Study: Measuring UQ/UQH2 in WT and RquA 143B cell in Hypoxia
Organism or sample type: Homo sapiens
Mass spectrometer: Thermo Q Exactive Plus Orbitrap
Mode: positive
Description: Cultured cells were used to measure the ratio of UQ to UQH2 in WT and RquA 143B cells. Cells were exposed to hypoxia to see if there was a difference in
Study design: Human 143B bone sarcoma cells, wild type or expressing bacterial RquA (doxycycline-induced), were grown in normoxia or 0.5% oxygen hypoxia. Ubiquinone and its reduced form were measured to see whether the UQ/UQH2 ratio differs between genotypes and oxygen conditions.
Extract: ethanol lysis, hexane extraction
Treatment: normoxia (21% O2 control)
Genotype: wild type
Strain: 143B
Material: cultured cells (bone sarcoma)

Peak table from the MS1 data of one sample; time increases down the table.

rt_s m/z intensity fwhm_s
45 944.542 1.5e5 2
45 857.593 1.0e5 4
45 972.491 1.3e5 2
45 862.503 1.3e5 2
45 838.511 1.2e5 3
45 749.538 1.2e5 17
45 948.489 9.3e4 2
45 901.572 9.1e4 2
45 820.505 8.9e4 2
45 864.506 8.6e4 3
45 749.055 7.7e4 3
45 686.433 6.5e4 2
45 964.786 6.1e4 1
45 931.525 1.6e5 2
45 692.824 1.4e5 1
45 712.819 1.2e5 1
45 628.861 1.1e5 2
45 890.509 1.0e5 2
45 828.808 9.2e4 1
45 848.787 8.6e4 2
45 896.798 8.3e4 1
45 930.497 8.3e4 3
45 696.847 8.1e4 1
45 916.781 6.7e4 1
45 958.499 5.4e4 2
45 764.832 5.2e4 1
45 885.046 5.1e4 1
45 984.769 5.1e4 1
45 789.546 4.4e4 1
45 762.821 4.3e4 1
45 610.915 4.2e4 2
45 952.532 4.1e4 1
46 762.045 1.0e5 3
46 780.785 9.4e4 1
46 926.548 7.0e4 2
46 756.046 5.9e4 3
46 976.494 5.0e4 1
46 960.513 1.6e5 2
46 900.572 1.5e5 3
46 880.494 1.4e5 2
46 813.506 1.1e5 2
46 884.561 9.8e4 2
46 973.495 8.2e4 2
46 945.537 8.1e4 2
46 886.532 8.1e4 5
46 916.531 8.1e4 3
46 871.534 5.7e4 3
46 839.525 5.4e4 1
46 694.832 4.6e4 2
46 723.507 4.6e4 2
46 956.496 4.5e4 2
46 952.544 4.4e4 2
46 980.502 4.1e4 3
46 903.531 4.1e4 2
46 862.516 1.4e5 1
46 874.556 1.3e5 3
46 863.548 1.1e5 4
46 907.524 1.0e5 3
46 908.513 9.8e4 4
46 765.547 7.4e4 5
46 968.560 5.8e4 1
46 812.515 1.7e5 2
46 890.516 8.4e4 3
46 902.546 6.9e4 2
46 889.547 4.8e4 3
46 946.517 4.1e4 2
46 926.528 5.6e4 2
46 782.270 5.4e4 3
46 658.479 4.8e4 3
46 782.327 4.3e4 2
46 803.550 1.1e5 5
46 784.055 7.9e4 4
46 837.640 7.5e4 1
46 795.069 6.7e4 2
46 808.081 6.2e4 3
46 776.059 5.8e4 3
46 650.852 5.5e4 1
46 718.839 4.8e4 1
46 996.486 4.8e4 4
46 642.239 4.0e4 1
46 796.072 9.9e4 3
46 712.527 6.3e4 4
47 845.537 4.1e4 2
47 823.521 8.9e4 3
47 886.531 7.0e4 2
47 842.500 6.8e4 2
47 778.047 4.6e4 2
47 763.053 4.1e4 3
47 840.524 1.6e5 4
47 802.552 1.6e5 9
47 826.564 1.4e5 2
47 934.514 1.2e5 2
47 772.070 6.0e4 7
47 791.050 5.0e4 2
47 831.516 1.3e5 2
47 775.541 1.3e5 8
47 775.045 4.8e4 0
47 797.520 1.4e5 2
47 874.575 1.0e5 2
47 950.491 5.2e4 2
47 882.500 4.4e4 2
47 882.477 5.2e4 1
48 846.536 6.0e4 1
48 828.504 5.4e4 1
48 893.508 4.1e4 3
48 872.565 9.3e4 2
48 925.515 8.3e4 2
48 788.050 5.4e4 2
48 901.515 4.7e4 1
48 852.488 7.9e4 3
48 905.586 4.4e4 1
48 800.664 5.4e4 3
48 760.958 5.1e4 2
48 851.569 7.7e4 1
48 722.570 5.0e4 1
48 846.506 4.8e4 1
48 856.596 1.0e5 1
49 904.595 1.5e5 9
49 647.456 7.4e4 1
49 888.575 7.2e4 1
49 860.641 7.2e4 4
49 972.646 5.2e4 1
49 941.488 4.5e4 6
49 844.532 1.4e5 11
49 680.507 1.1e5 7
49 901.523 4.4e4 1
49 767.545 1.8e5 88
49 928.634 1.8e5 2
49 700.526 1.7e5 10
49 804.567 1.2e5 5
49 765.549 9.2e4 2
49 863.534 7.0e4 3
49 652.537 6.7e4 7
49 868.494 6.5e4 3
49 709.546 4.1e4 5
49 717.567 1.6e5 11
49 853.501 4.5e4 6
49 861.641 4.2e4 1
49 802.565 9.3e4 3
49 910.533 4.6e4 3
49 734.300 1.1e5 60
49 813.673 9.2e4 14
49 701.530 8.7e4 7
49 880.601 7.4e4 5
49 797.611 6.8e4 1
50 636.496 1.5e5 12
50 819.613 1.4e5 45
50 800.672 7.5e4 6
50 817.573 5.6e4 1
50 851.499 5.6e4 1
50 796.048 4.8e4 2
50 743.564 1.7e5 10
50 821.641 1.2e5 4
50 856.593 9.1e4 7
50 888.574 7.3e4 1
50 804.035 5.4e4 3
50 676.528 4.8e4 6
50 783.038 4.7e4 1
50 830.559 1.1e5 1
50 722.564 7.4e4 8
50 760.049 5.8e4 9
50 754.032 4.3e4 11
50 886.619 7.9e4 1
50 857.579 4.9e4 3
50 889.555 4.7e4 1
50 824.570 9.7e4 1
50 830.579 9.4e4 11
50 767.043 8.6e4 8
50 822.608 6.7e4 3
50 779.037 4.5e4 7
50 776.041 4.3e4 3
50 780.054 8.4e4 7
50 864.515 4.4e4 1
50 803.534 8.9e4 3
51 708.545 1.5e5 6
51 774.548 1.4e5 1
51 775.035 1.0e5 7
51 773.045 6.1e4 4
51 901.513 4.8e4 3
51 759.053 6.5e4 3
51 701.408 9.5e4 4
51 889.560 4.2e4 2
51 845.528 1.2e5 5
51 612.608 7.5e4 3
51 760.810 1.5e5 1
51 760.957 6.4e4 1
51 734.788 6.1e4 2
51 695.567 6.0e4 11
51 831.565 5.6e4 4
51 851.487 5.3e4 2
51 847.500 4.6e4 2
51 859.507 4.1e4 2
51 793.048 4.3e4 6
51 869.497 4.9e4 13
52 888.568 8.2e4 5
52 805.560 5.9e4 8
52 838.616 6.8e4 1
52 824.593 6.3e4 2
52 801.051 5.5e4 5
52 898.572 5.1e4 1
